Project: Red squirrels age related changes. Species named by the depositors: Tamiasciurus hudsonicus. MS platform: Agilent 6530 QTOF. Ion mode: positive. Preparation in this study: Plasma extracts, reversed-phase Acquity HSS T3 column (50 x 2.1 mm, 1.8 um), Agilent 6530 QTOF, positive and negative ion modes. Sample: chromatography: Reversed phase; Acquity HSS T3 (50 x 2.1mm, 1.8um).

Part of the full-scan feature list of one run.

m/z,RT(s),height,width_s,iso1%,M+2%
283.133,405,3.1e3,6,28,-
86.097,406,3.5e3,5,-,-
139.112,407,1.0e4,5,12,-
243.135,409,3.7e3,5,-,-
322.690,411,3.1e3,4,34,-
796.370,413,4.7e3,4,91,-
183.064,414,5.9e3,5,-,-
396.893,417,8.9e3,5,86,-
255.128,418,6.1e3,5,20,-
362.212,419,8.1e3,5,39,-
500.595,420,5.7e3,4,90,-
375.697,420,4.1e3,4,30,-
375.950,420,3.1e3,4,-,-
298.168,421,3.7e3,6,43,-
363.164,423,8.2e3,5,18,-
385.245,426,1.3e4,4,20,-
528.794,427,1.2e4,5,54,-
215.133,427,4.2e3,5,-,-
260.187,429,1.5e4,5,17,-
344.228,429,6.3e3,4,15,-
349.184,430,2.3e4,4,16,-
327.202,430,7.4e3,4,20,-
297.139,431,4.6e3,5,24,-
698.849,433,4.0e3,5,80,-
922.010,434,1.2e4,1171,-,-
500.594,438,1.5e4,4,80,-
375.698,438,1.2e4,4,39,-
375.948,438,9.1e3,4,-,-
629.628,442,8.0e3,4,95,-
472.475,442,3.1e3,4,48,-
584.809,443,2.1e4,5,72,-
397.535,443,4.8e3,5,63,-
126.978,446,3.9e3,96,15,-
347.161,446,3.4e3,4,21,-
215.125,446,7.6e3,5,12,-
355.859,448,9.3e3,6,60,-
751.374,448,4.4e3,5,84,-
587.261,453,1.5e4,4,59,-
283.009,453,5.3e3,5,17,106
598.253,453,4.7e3,4,64,-
283.133,453,1.8e4,5,21,-
375.518,453,1.5e4,4,54,-
329.139,453,1.2e4,5,21,-
228.064,454,1.4e4,5,-,-
311.129,454,6.7e3,5,22,-
446.262,454,5.5e3,5,-,-
182.566,454,3.3e3,5,-,-
447.918,454,3.2e3,26,-,-
206.082,454,2.0e4,6,17,-
447.250,455,8.3e3,28,16,-
215.126,455,3.2e3,8,-,-
408.578,457,3.4e3,4,68,-
538.785,460,1.5e4,4,58,-
353.524,460,7.8e3,4,67,-
329.670,460,3.8e3,5,-,-
447.584,460,6.0e3,33,-,-
453.924,462,4.5e3,4,73,-
409.532,462,3.5e3,5,78,-
97.970,463,3.0e3,184,-,-
127.112,465,1.2e4,5,-,-
145.122,466,6.1e3,5,-,-
109.101,466,3.5e3,5,-,-
147.058,469,1.7e4,5,15,-
211.144,469,1.3e4,5,14,-
146.061,469,4.2e3,5,-,-
334.690,473,9.9e3,5,38,-
501.580,473,4.6e3,4,80,-
244.137,473,1.5e4,4,30,-
419.703,476,1.0e4,6,46,-
385.458,476,3.4e3,5,-,-
513.610,476,1.1e4,5,100,-
419.955,476,9.8e3,5,25,-
385.711,476,3.7e3,4,-,-
559.270,477,4.3e3,5,100,-
407.189,478,7.9e3,5,18,-
431.744,481,3.2e3,5,50,-
450.743,482,9.9e3,5,46,-
589.887,482,8.6e3,5,-,-
211.144,482,5.8e3,5,17,-
590.288,482,5.3e3,5,-,-
589.687,482,5.1e3,5,30,-
737.107,482,4.1e3,5,50,-
590.087,483,6.6e3,6,-,-
239.091,483,5.3e3,5,-,-
388.251,484,1.1e4,4,16,-
371.228,484,8.2e3,5,19,-
238.100,485,4.0e3,5,-,-
531.779,485,3.5e3,6,-,-
256.110,485,1.5e4,5,17,34
128.107,485,3.9e3,8,-,-
405.025,486,5.2e3,7,-,-
506.781,486,8.3e3,6,-,-
405.225,486,6.6e3,6,-,-
405.426,486,3.6e3,6,-,-
674.370,486,3.4e3,5,117,-
622.054,487,1.1e4,4,6,-
622.552,487,3.4e3,6,-,-
621.804,487,5.9e3,5,109,-
622.558,487,3.1e3,5,-,-
559.803,488,6.3e3,5,-,-
